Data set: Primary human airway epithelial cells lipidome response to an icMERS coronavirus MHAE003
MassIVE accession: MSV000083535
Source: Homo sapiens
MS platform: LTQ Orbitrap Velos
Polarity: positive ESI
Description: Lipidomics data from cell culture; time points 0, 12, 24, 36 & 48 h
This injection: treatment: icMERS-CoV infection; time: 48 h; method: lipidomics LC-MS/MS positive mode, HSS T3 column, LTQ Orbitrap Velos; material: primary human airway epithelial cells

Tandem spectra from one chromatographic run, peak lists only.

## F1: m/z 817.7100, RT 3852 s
strong (>30%): 184.093 799.888
medium (5-30%): 185.050 186.072 632.817

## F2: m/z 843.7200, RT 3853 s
strong (>30%): 184.185 826.040
medium (5-30%): 185.140 186.184 658.836 825.197
weak (<5%): 657.870 783.873 798.733 826.900

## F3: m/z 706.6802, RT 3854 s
strong (>30%): 631.817 649.814 688.860 689.956
medium (5-30%): 184.176 441.409 468.570 491.734 497.500 518.729 520.692 521.865 587.843 609.738 631.170 645.980 648.119 649.125 650.818 651.734 662.862 671.836 673.012 678.957 690.836
weak (<5%): 282.314 313.340 396.936 410.483 423.520 464.679 492.809 550.835 569.811 616.778 629.715

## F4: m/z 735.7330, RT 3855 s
strong (>30%): 184.101 630.809 648.792 717.917
medium (5-30%): 185.118 594.882 652.763 653.800 677.895 679.780 691.901 699.881 716.889 718.902
weak (<5%): 524.708 549.843 550.732 551.663 633.504 635.762 647.199 651.767 675.040 675.794 690.842

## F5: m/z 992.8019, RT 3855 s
strong (>30%): 496.545 497.549 498.551
medium (5-30%): 268.303 308.294 309.298 417.293 433.291 479.530 824.042
weak (<5%): 170.076 199.819 235.893 335.864 511.437

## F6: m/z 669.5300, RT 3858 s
strong (>30%): 557.411 613.474 669.537
weak (<5%): 501.349

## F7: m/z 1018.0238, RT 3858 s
strong (>30%): 496.819 522.797
medium (5-30%): 457.553 709.817 710.845 733.934 734.937 936.156 942.016 958.328 1000.223 1001.288
weak (<5%): 429.407 450.707 484.330 485.987 497.803 603.812 604.935 629.892 630.778 651.909 652.833 678.766 682.702 694.368 731.818 795.779 809.946 853.173 856.205 906.193 935.155 945.092 960.275 975.126

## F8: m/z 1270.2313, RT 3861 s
strong (>30%): 683.763 1252.405
medium (5-30%): 270.736 534.781 537.034 541.594 582.694 641.623 643.707 653.220 653.881 655.680 666.787 684.661 695.695 707.748 739.016 782.454 866.957 900.042 967.345 1026.567 1032.305 1037.953 1078.792 1092.783 1153.875 1158.602 1197.255 1210.352 1211.125 1227.316 1235.226 1240.470 1253.439 1260.850

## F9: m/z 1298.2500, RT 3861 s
strong (>30%): 547.453 732.716 886.085 1132.408 1138.253 1263.324 1280.544 1281.808
medium (5-30%): 335.399 374.757 413.862 414.708 502.011 521.432 590.435 683.829 710.650 873.368 875.086 888.701 930.317 960.053 989.619 1026.518 1030.210 1038.717 1061.144 1114.031 1115.105 1171.693 1208.472 1213.292 1236.339 1253.667 1262.422 1264.733

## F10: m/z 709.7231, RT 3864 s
strong (>30%): 597.443 653.505
medium (5-30%): 401.222 541.381 709.715
weak (<5%): 95.086 97.101 109.101 121.101 123.117 146.069 149.046 163.146 178.091 184.074 292.300 356.390 429.258 443.281 457.284 471.304 474.766 485.319 488.144 513.350 644.771

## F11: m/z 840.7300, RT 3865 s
strong (>30%): 184.073
medium (5-30%): 90.057 106.911 144.900 145.108 153.853 163.815 179.032 328.026 375.313 439.692 463.008 657.615 660.664 828.056

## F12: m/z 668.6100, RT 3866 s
strong (>30%): 324.362 510.523 524.539 538.555 552.571 566.587 650.683
medium (5-30%): 214.214 228.232 242.248 256.263 270.278 284.298 296.331 310.347 311.294 327.349 340.356 384.385 464.517 468.479 478.535 482.491 492.550 494.521 496.509 506.563 508.539 549.483 580.598 612.465
weak (<5%): 312.299 395.312 466.500 632.674 633.587

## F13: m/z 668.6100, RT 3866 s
strong (>30%): 633.811 650.901 651.818
medium (5-30%): 365.429 464.755 478.712 492.719 506.797 510.743 524.716 538.749 552.807 566.856 612.726 632.900 649.871
weak (<5%): 270.332 384.701 450.755 480.763 482.898 494.720 508.834 520.903 522.769 549.769 580.860 634.789

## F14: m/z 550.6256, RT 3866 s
strong (>30%): 300.326
medium (5-30%): 97.101 282.315 284.295 294.316 532.539

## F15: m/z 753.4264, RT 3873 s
strong (>30%): 340.162 697.746 736.022 736.664
medium (5-30%): 380.274 390.406 622.900 641.744 696.871 709.775 735.152
weak (<5%): 362.391 364.408 391.440 679.726 693.852 710.839 734.104

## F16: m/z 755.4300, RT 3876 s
strong (>30%): 380.458 738.420
medium (5-30%): 340.158 341.171 342.182 365.362 624.933 695.689 698.779 699.772 737.139
weak (<5%): 390.453 584.846 630.811 696.737 697.784 711.046 736.015

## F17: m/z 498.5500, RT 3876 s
strong (>30%): 240.269 241.272 268.300 269.304 296.332 297.335 479.539 498.552
medium (5-30%): 184.206 244.264 270.307 272.295 273.298 298.338 301.330 325.366 353.398 480.542
weak (<5%): 185.210 212.237 213.241 242.276 245.267 254.285 255.288 300.326 324.363 352.394

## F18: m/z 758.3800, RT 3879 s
strong (>30%): 184.073 758.383
medium (5-30%): 367.321 395.352
weak (<5%): 299.062 364.260

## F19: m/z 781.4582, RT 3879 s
strong (>30%): 656.853 657.848
medium (5-30%): 390.413 655.699 683.875 721.738 722.719 725.783 737.801 738.801 762.883 763.975
weak (<5%): 479.681 639.870 682.846 721.038 723.904 724.898 736.836 745.962 746.991

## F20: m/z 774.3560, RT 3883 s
strong (>30%): 184.122 755.927 756.886
medium (5-30%): 185.175 364.351 365.421 378.374 379.399 393.397 410.492 632.813 633.801 641.775 642.832 713.849 714.954 715.847 717.866 718.773 731.702
weak (<5%): 392.401 395.414 409.453 435.513 436.387 534.719 589.777 661.829 685.980 699.904 716.863 727.996 738.072 738.975 741.927 757.945

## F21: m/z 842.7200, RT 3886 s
strong (>30%): 184.147 657.808 824.962
medium (5-30%): 185.166 782.937 783.938 824.105
weak (<5%): 658.559 781.888

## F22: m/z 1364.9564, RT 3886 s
strong (>30%): 408.280 441.345 482.053 497.963 603.660 612.789 614.748 642.732 721.674 722.953 753.797 760.901 789.016 843.704 881.081 937.221 942.955 998.303 1003.049 1007.983 1009.118 1012.108 1038.978 1118.628 1156.578 1162.491 1179.114 1180.104 1196.098 1215.246 1242.168 1252.481 1253.582 1268.280 1329.507 1347.469

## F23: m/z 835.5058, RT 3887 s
strong (>30%): 264.268 265.272 292.299 652.600
medium (5-30%): 146.981 184.073 252.269 278.283 280.300 282.279 293.303 310.308 657.672 723.588 733.692 748.493 776.593
weak (<5%): 95.086 112.903 162.953 185.075 218.249 230.012 231.996 246.092 253.270 283.279 291.885 298.769 354.226 436.356 441.667 656.657 673.672 718.985 779.644

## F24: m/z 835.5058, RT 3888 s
strong (>30%): 654.910 655.896 776.862
medium (5-30%): 653.855 656.974 658.008 672.914 673.941 733.979 734.989 748.850 775.920 779.946 817.100 818.044
weak (<5%): 184.088 597.757 642.976 643.946 650.891 652.821 667.827 694.859 695.820 774.979 778.018 790.191 791.995 792.918 799.665 806.076 818.825

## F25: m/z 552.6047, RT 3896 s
strong (>30%): 534.795
medium (5-30%): 496.604 533.744 535.767

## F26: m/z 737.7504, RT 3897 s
strong (>30%): 681.683 702.900 719.818
medium (5-30%): 481.588 547.710 551.724 624.917 653.896 676.999 677.923 679.852 691.774 701.915 709.990 720.832
weak (<5%): 438.135 441.800 453.326 459.364 499.158 527.643 535.780 536.844 583.871 597.804 621.742 623.948 639.673 640.952 651.000 651.727 674.719 682.402 693.923 703.862 707.924

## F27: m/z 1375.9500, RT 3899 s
strong (>30%): 366.756 577.396 643.739 673.805 772.769 796.126 800.673 807.064 814.068 825.844 841.754 852.891 854.929 866.184 956.068 959.074 994.156 1009.167 1024.700 1166.996 1173.439 1230.282 1263.331 1330.568 1339.390 1341.335 1358.638
medium (5-30%): 789.818 793.676 823.010 902.071 954.051 1111.102 1145.585 1218.411 1329.931

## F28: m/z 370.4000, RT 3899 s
strong (>30%): 195.203 217.014 329.218 353.387 354.018
medium (5-30%): 123.149 136.064 161.009 162.839 170.215 196.041 203.248 204.183 206.264 243.239 255.120 268.870 284.296 295.158 311.255 323.716 328.264 339.121 340.176

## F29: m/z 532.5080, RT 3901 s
strong (>30%): 163.171 514.685 515.661
medium (5-30%): 207.232 364.681 418.704 420.751 462.702 472.511 474.753 475.703 496.709 500.746 502.987 504.754 505.689 513.704
weak (<5%): 137.184 163.912 167.811 193.181 432.872 456.666 460.696 488.706 497.765 523.605

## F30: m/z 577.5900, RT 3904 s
strong (>30%): 547.836 558.798 559.803 560.810
medium (5-30%): 502.814 520.680 521.682 541.810
weak (<5%): 135.145 149.160 423.697 492.716 493.794 501.802 503.814 516.811 517.808 518.784 519.771 530.802 535.816 540.853 545.867 548.784

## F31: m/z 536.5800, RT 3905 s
strong (>30%): 519.096
medium (5-30%): 281.152 438.684 503.303 517.824 519.817

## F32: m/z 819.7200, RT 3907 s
strong (>30%): 184.085
medium (5-30%): 185.095 186.110 634.805 801.960
weak (<5%): 707.802 759.979 763.889 801.025 802.818

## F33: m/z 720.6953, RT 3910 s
strong (>30%): 662.860 702.870 703.841
medium (5-30%): 184.087 450.482 451.380 577.460 579.658 593.763 601.831 633.877 644.906 664.717 685.926 701.888
weak (<5%): 395.455 436.118 549.924 550.858 562.847 578.695 602.930 606.855 621.884 643.973 657.872 660.926 662.097 663.690 668.021 674.010 674.916 685.114 687.943 688.923 692.906

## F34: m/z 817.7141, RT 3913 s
strong (>30%): 184.190
medium (5-30%): 185.147 633.840 801.006
weak (<5%): 677.931

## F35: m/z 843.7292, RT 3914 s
strong (>30%): 184.114 659.806
medium (5-30%): 184.974 703.898 827.032
weak (<5%): 587.691 588.741 616.716 825.975

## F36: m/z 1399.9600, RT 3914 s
strong (>30%): 547.753 548.760 577.769 822.728 823.758 824.724 825.738 850.715 851.806 852.792 853.794
medium (5-30%): 523.777 541.536 549.741 550.774 575.860 576.849 578.591 579.525 797.704 804.972 806.732 821.680 831.715 833.878 834.747 840.800 866.033 937.225 984.310 1136.370 1145.182 1146.227 1340.751 1378.464 1382.490

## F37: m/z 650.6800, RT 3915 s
strong (>30%): 650.686
medium (5-30%): 284.295 632.634
weak (<5%): 264.269 265.270 266.285 282.280 300.290 302.306 310.311 366.373 368.389 614.624

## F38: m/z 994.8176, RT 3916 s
strong (>30%): 390.658 433.359 436.658 558.891 561.836 577.845 587.757 625.133 626.041 656.869 854.070 883.082 935.176 977.305 978.116
medium (5-30%): 261.299 311.351 406.490 418.429 431.492 434.526 446.712 496.912 497.758 498.690 524.829 589.702 606.885 622.796 629.870 684.792 703.040 727.875 737.878 960.102 986.055

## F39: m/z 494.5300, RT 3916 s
strong (>30%): 450.718 476.675

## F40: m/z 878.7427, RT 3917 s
strong (>30%): 549.668 818.999 819.964 826.001 827.909 843.967 861.039
medium (5-30%): 491.583 493.553 561.735 571.755 573.815 575.802 576.811 577.792 587.756 589.810 591.830 604.764 605.691 607.804 615.663 729.889 737.996 747.022 798.043 802.805 809.953 816.122 821.051 829.870 833.111 843.041 845.075 860.351 861.995
